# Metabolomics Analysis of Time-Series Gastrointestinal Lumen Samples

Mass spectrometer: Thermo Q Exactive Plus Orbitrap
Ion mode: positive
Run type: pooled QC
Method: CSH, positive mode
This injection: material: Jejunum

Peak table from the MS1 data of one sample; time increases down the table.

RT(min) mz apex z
5.15 794.0597 2.2e5 -
5.15 823.5401 2.2e5 -
5.15 1161.3439 2.0e5 2
5.15 1434.1793 1.1e6 1
5.15 1097.8698 9.6e5 2
5.15 755.5499 8.4e5 1
5.15 816.6266 5.2e5 1
5.15 797.5332 5.2e5 -
5.15 1131.8640 4.7e5 2
5.15 808.0652 4.6e5 -
5.15 304.1765 4.0e5 -
5.15 623.3897 3.5e5 -
5.15 768.5545 3.4e5 -
5.15 184.8905 3.1e5 -
5.15 1153.8586 2.8e5 -
5.15 1128.3524 2.8e5 2
5.15 214.1096 2.6e5 -
5.15 736.5652 2.6e5 2
5.16 802.5504 2.7e5 2
5.16 151.0971 2.3e5 -
5.16 801.5478 2.2e5 -
5.17 214.0306 5.8e5 -
5.17 773.5705 5.1e5 1
5.17 1166.3596 3.2e5 -
5.17 841.5575 2.6e5 -
5.18 769.0554 1.9e5 -
5.18 865.5268 1.9e5 -
5.18 876.0534 1.5e5 -
5.18 875.5519 6.4e5 1
5.18 965.6226 3.5e5 1
5.18 960.6663 3.3e5 1
5.18 836.5422 1.4e5 -
5.18 383.3672 1.4e5 -
5.19 436.3282 2.1e5 -
5.20 413.3794 4.1e5 1
5.20 198.1776 3.0e5 -
5.21 720.5567 3.4e5 -
5.21 416.3750 1.6e5 -
5.22 214.1027 1.0e6 -
5.22 196.1809 1.7e5 -
5.24 586.4409 3.9e5 1
5.24 449.3392 2.9e5 -
5.24 640.5903 2.8e5 1
5.24 624.4209 1.5e5 -
5.24 708.5145 7.0e5 1
5.24 694.4991 6.4e5 1
5.24 652.4523 5.6e5 1
5.24 607.3937 3.6e5 1
5.24 687.5620 3.2e5 1
5.24 673.5463 2.6e5 1
5.24 631.4985 2.5e5 1
5.24 278.8945 1.8e5 -
5.24 629.3759 1.7e5 1
5.25 214.0342 6.5e5 -
5.27 809.5925 2.5e5 -
5.29 808.5889 4.2e5 -
5.30 746.5727 1.1e6 1
5.30 874.5589 4.7e5 -
5.30 720.5807 2.0e5 1
5.31 430.3822 7.7e5 1
5.31 592.4601 2.0e5 -
5.31 547.4019 1.7e5 -
5.31 569.3839 1.5e5 -
5.32 452.3642 1.7e5 -
5.34 796.5889 2.1e5 1
5.35 135.1021 4.7e5 -
5.36 398.8992 1.7e5 -
5.37 429.2419 6.1e5 1
5.37 125.1079 3.8e5 -
5.37 472.9040 2.8e5 -
5.37 546.4880 1.9e5 1
5.37 217.1057 1.7e5 -
5.37 336.2523 1.8e5 -
5.38 139.1235 7.0e5 -
5.38 540.8919 2.7e5 -
5.38 524.5060 2.2e5 1
5.38 198.1786 1.7e5 -
5.39 803.5453 2.2e5 -
5.40 318.2418 2.2e5 -
5.40 218.9207 1.8e5 -
5.40 252.0469 1.5e5 -
5.40 362.9278 5.6e5 -
5.40 766.5838 2.7e5 -
5.41 430.9155 6.0e5 -
5.41 576.4993 1.7e5 1
5.41 214.1132 1.6e5 -
5.42 611.4674 2.2e5 1
5.42 598.8508 1.5e5 -
5.43 142.0044 4.0e5 -
5.43 768.5941 3.8e5 1
5.43 214.0714 2.9e5 -
5.43 424.8984 2.1e5 -
5.43 812.6104 1.5e5 -
5.43 422.3283 1.5e5 -
5.44 214.1511 4.5e5 -
5.44 606.5118 2.7e5 1
5.44 241.1745 2.5e5 -
5.44 196.1808 1.7e5 -
5.44 214.1168 1.6e5 -
5.44 656.5278 1.5e5 -
5.44 718.5974 5.5e5 1
5.44 214.0361 4.5e5 -
5.44 279.2332 3.4e5 -
5.45 810.6047 8.2e5 1
5.45 744.6016 5.4e5 1
5.45 605.5543 4.3e5 1
5.45 320.2575 3.6e5 -
5.45 794.6092 3.2e5 1
5.45 882.6109 2.9e5 1
5.45 534.8748 1.7e5 -
5.45 865.5831 1.5e5 1
5.46 698.5747 7.0e5 1
5.46 216.9236 5.6e5 -
5.46 416.3176 3.7e5 1
5.46 356.9107 3.0e5 -
5.46 352.8991 2.8e5 -
5.46 140.0688 2.3e5 -
5.46 488.8744 2.2e5 -
5.46 225.2101 2.0e5 -
5.46 298.2753 1.7e5 -
5.47 220.9352 2.5e5 -
5.47 860.6656 1.9e5 1
5.47 196.1622 1.5e5 -
5.48 676.5543 8.0e5 1
5.48 834.6050 7.6e5 1
5.48 214.0316 6.0e5 -
5.48 288.9233 5.4e5 -
5.48 420.8868 3.1e5 -
5.48 466.8870 1.9e5 -
5.48 158.9647 2.9e5 -
5.48 214.1431 2.0e5 -
5.48 608.8795 2.0e5 -
5.48 520.4385 1.7e5 -
5.48 530.8627 1.4e5 -
5.50 294.9401 2.4e5 -
5.51 214.1000 9.2e5 1
5.51 214.1470 7.2e5 -
5.51 214.0291 3.1e5 -
5.52 139.1235 6.6e5 -
5.53 214.1131 2.1e5 -
5.53 853.4755 1.8e5 1
5.53 999.4794 1.4e5 -
5.54 464.3753 1.1e6 1
5.54 863.5041 6.4e5 1
5.54 756.5549 4.8e5 1
5.54 931.4917 3.1e5 1
5.54 359.3283 2.1e5 -
5.54 350.2555 2.0e5 -
5.54 423.4002 1.9e5 -
5.54 159.0272 1.6e5 -
5.55 296.2597 7.3e5 -
5.55 637.4828 6.1e5 1
5.55 214.0748 5.5e5 -
5.55 343.3331 5.3e5 -
5.55 447.3486 3.3e5 -
5.55 1181.7789 2.3e5 2
5.55 258.0987 2.3e5 -
5.55 824.6414 2.0e5 -
5.55 659.5386 1.8e5 -
5.55 279.1601 3.5e5 -
5.55 1192.8110 2.9e5 1
5.55 576.5376 2.4e5 -
5.55 702.6066 2.1e5 -
5.55 494.4132 1.9e5 -
5.55 200.1928 1.9e5 -
5.55 562.5217 1.8e5 -
5.56 1524.0776 8.3e5 1
5.56 475.4165 6.1e5 1
5.56 144.8814 5.7e5 -
5.56 236.1684 5.5e5 -
5.56 327.2908 4.9e5 -
5.56 192.1406 4.7e5 -
5.56 144.8850 4.0e5 -
5.56 1546.0570 3.9e5 1
5.56 1568.0388 3.5e5 1
5.56 718.5965 3.3e5 -
5.56 1519.1194 3.2e5 1
5.56 759.5749 3.2e5 -
5.56 192.1463 3.0e5 -
5.56 419.3536 2.8e5 -
5.56 145.1324 2.4e5 -
5.56 294.2440 2.3e5 -
5.56 192.3920 2.2e5 -
5.56 481.2947 2.0e5 -
5.56 716.6210 1.9e5 1
5.56 450.3596 1.8e5 -
5.56 1220.8366 1.7e5 -
5.56 385.3803 1.7e5 -
5.56 187.8848 1.5e5 -
5.56 564.5372 1.5e5 -
5.56 192.3971 1.5e5 -
5.57 338.3431 3.8e5 -
5.57 1221.8333 3.6e5 -
5.57 198.1775 3.1e5 -
5.57 371.3172 2.4e5 -
5.57 1511.1323 6.8e5 1
5.58 142.0043 4.4e5 -
5.58 1264.9003 3.2e5 1
5.58 1279.9188 2.8e5 1
5.58 789.5007 2.2e5 -
5.58 1278.9159 2.1e5 -
5.58 214.1140 1.8e5 -
5.58 1215.7580 1.8e5 -
5.58 158.1909 1.6e5 -
5.58 1235.8506 1.6e5 -
5.59 190.1435 1.1e6 2
5.59 214.1019 1.0e6 -
5.59 190.1490 7.4e5 -
5.59 804.6257 6.3e5 1
5.59 190.3942 5.1e5 -
5.59 184.0741 3.8e5 -
5.59 190.3998 3.5e5 -
5.59 1533.1158 3.3e5 1
5.59 341.3177 2.7e5 -
5.59 228.1057 2.7e5 -
5.59 297.2630 1.7e5 -
5.59 214.9576 1.5e5 -
5.60 1199.7791 4.9e5 1
5.60 1555.0950 2.7e5 1
5.60 760.9712 2.6e5 -
5.61 214.1062 5.1e5 -
5.61 214.0705 2.9e5 -
5.61 1520.1638 2.3e5 1
5.61 383.3649 1.7e5 -
5.61 535.4355 1.4e5 -
5.61 122.0969 1.4e5 -
5.61 783.0717 8.3e5 1
5.61 772.0805 3.3e5 -
5.61 760.1894 1.8e5 2
5.61 1162.8628 1.8e5 -
5.61 302.1416 1.5e5 -
5.62 139.1235 7.5e5 -
5.62 214.1483 7.1e5 -
5.62 798.5446 6.1e5 1
5.62 818.6414 5.7e5 1
5.62 522.5995 2.5e5 -
5.62 196.1811 1.9e5 -
5.62 213.2284 1.8e5 -
5.62 1216.7577 1.7e5 -
5.62 1169.3356 1.6e5 -
5.63 918.5455 4.4e5 1
5.63 1542.1485 3.9e5 1
5.63 766.6222 2.9e5 1
5.63 986.5334 1.8e5 -
5.64 840.5295 3.7e5 1
5.64 746.5728 2.2e5 1
5.64 435.3234 5.6e5 1
5.64 867.5481 1.7e5 -
5.65 832.5867 4.1e5 1
5.66 632.5279 1.1e6 1
5.66 566.4829 5.1e5 1
5.66 660.5598 3.2e5 -
5.66 637.4830 2.8e5 -
5.66 561.5279 1.6e5 -
5.67 214.1027 1.1e6 -
5.67 561.4516 6.2e5 1
5.67 556.4961 2.1e5 1
5.68 139.1235 6.8e5 -
5.68 608.5280 2.5e5 -
5.68 167.1549 1.7e5 -
5.70 563.4699 2.9e5 1
5.71 520.5108 7.3e5 1
5.71 625.6267 2.1e5 1
5.71 576.4773 1.7e5 -
5.72 214.0294 3.3e5 -
5.72 950.7830 1.5e5 1
5.73 639.6432 1.8e5 -
5.75 748.5882 3.2e5 1
5.76 533.4786 1.6e5 -
5.77 214.1449 5.5e5 -
5.77 153.1392 1.6e5 -
5.77 530.8629 1.4e5 -
5.77 808.5865 1.0e6 1
5.77 876.5745 4.0e5 1
5.77 315.2114 1.7e5 -
5.78 301.1956 2.1e5 -
5.79 610.5432 1.6e5 -
5.80 587.4670 8.6e5 1
5.80 582.5118 3.5e5 1
5.80 449.3393 3.3e5 -
5.80 188.0549 3.0e5 -
5.80 242.1217 2.2e5 -
5.80 745.6251 1.8e5 1
5.80 565.5405 1.5e5 -
5.81 722.5958 1.1e6 1
5.81 610.1867 1.0e6 1
5.81 586.5193 4.3e5 1
5.81 424.8984 2.2e5 -
5.81 603.4411 2.0e5 -
5.81 546.5268 1.4e5 -
5.82 214.0714 3.3e5 -
5.82 564.5373 3.0e5 -
5.82 141.1392 1.5e5 -
5.83 239.2256 1.7e5 -
5.84 196.1599 1.6e5 -
5.84 398.8992 1.5e5 -
5.85 776.5773 1.1e6 1
5.85 362.9277 6.3e5 -
5.85 964.7855 2.6e5 1
5.85 283.2757 2.2e5 -
5.85 792.5992 2.1e5 -
5.85 574.5196 1.6e5 -
5.86 762.5618 1.1e6 1
5.86 692.4831 8.7e5 1
5.86 720.5147 8.7e5 1
5.86 139.1235 7.3e5 -
5.86 675.4565 3.4e5 1
5.86 941.7097 3.3e5 1
5.86 356.9108 2.9e5 -
5.86 318.2418 2.3e5 -
5.86 936.7535 2.2e5 1
5.86 336.2522 2.0e5 -
5.86 748.5462 1.5e5 -
5.87 214.0348 6.9e5 1
5.87 214.1505 4.5e5 -
5.87 663.4992 4.1e5 1
5.87 668.6216 3.7e5 1
5.87 547.3474 3.5e5 1
5.87 603.3145 2.7e5 1
5.87 658.5436 1.8e5 -
5.87 198.1963 1.5e5 -
5.88 415.2741 2.5e5 -
5.88 629.4568 2.9e5 -
5.90 608.5275 5.3e5 1
5.90 636.5595 2.5e5 1
5.91 969.7414 1.9e5 1
5.91 214.0661 1.6e5 -
5.91 258.1508 1.6e5 -
5.91 588.5012 6.3e5 1
5.91 593.4565 4.9e5 1
5.91 652.5540 3.6e5 1
5.91 278.8945 2.0e5 -
5.91 297.2914 1.8e5 -
5.92 616.5339 5.0e5 1
5.92 774.6042 4.9e5 1
5.92 142.0043 4.0e5 -
5.92 515.4149 3.1e5 -
5.93 560.4733 1.1e6 1
5.93 320.2574 3.9e5 -
5.93 158.9647 2.9e5 -
5.94 532.4417 9.7e5 1
5.94 537.5376 6.8e5 1
5.94 352.8991 3.0e5 -
5.94 559.5196 2.9e5 1
5.94 582.5957 2.7e5 -
5.94 721.5635 7.7e5 1
5.94 288.9232 5.8e5 -
5.94 216.9236 5.0e5 -
5.94 602.5202 3.5e5 1
5.94 420.8867 3.4e5 -
5.94 553.3709 2.9e5 1
5.94 218.9207 2.0e5 -
5.94 430.2452 1.9e5 -
5.94 638.6586 1.9e5 1
5.95 540.5374 3.8e5 1
5.95 294.9401 2.9e5 -
5.96 540.8917 2.8e5 -
5.96 624.6429 2.6e5 1
5.96 436.3292 1.8e5 -
5.97 429.2418 7.1e5 -
5.97 279.2332 5.1e5 -
5.97 562.5194 3.6e5 1
5.97 803.5469 2.9e5 1
5.97 480.3975 2.4e5 -
5.97 488.8744 2.2e5 -
5.97 225.2101 2.2e5 -
5.97 466.8870 2.0e5 -
5.97 762.6644 1.5e5 1
5.97 720.5934 1.4e5 -
5.98 683.5253 7.8e5 1
5.98 706.6013 5.5e5 1
5.98 748.6488 3.2e5 1
5.98 472.9040 3.5e5 -
5.98 220.9352 2.6e5 -
5.98 252.0468 1.7e5 -
5.99 430.9154 6.3e5 -
5.99 217.1057 1.6e5 -
5.99 159.0273 1.4e5 -
5.99 186.2225 1.4e5 -
5.99 144.1752 1.4e5 -
6.00 655.4731 8.3e5 1
6.00 662.5751 7.0e5 -
6.00 534.8748 1.7e5 -
6.00 718.6370 1.5e5 -
6.01 608.8791 2.4e5 -
6.01 746.6090 2.3e5 1
6.01 1302.9518 5.2e5 -
6.01 214.1062 4.5e5 -
6.01 212.0752 3.5e5 -
6.02 214.1476 7.3e5 -
6.02 1076.7223 4.5e5 -
6.02 712.5259 3.7e5 -
6.03 858.6184 3.8e5 -
6.03 576.5255 2.9e5 -
6.03 149.7627 2.4e5 -
6.04 1415.0151 1.1e6 1
6.04 723.5339 7.1e5 -
6.04 177.1301 6.7e5 -
6.04 821.4144 5.6e5 -
6.04 1363.8621 5.6e5 1
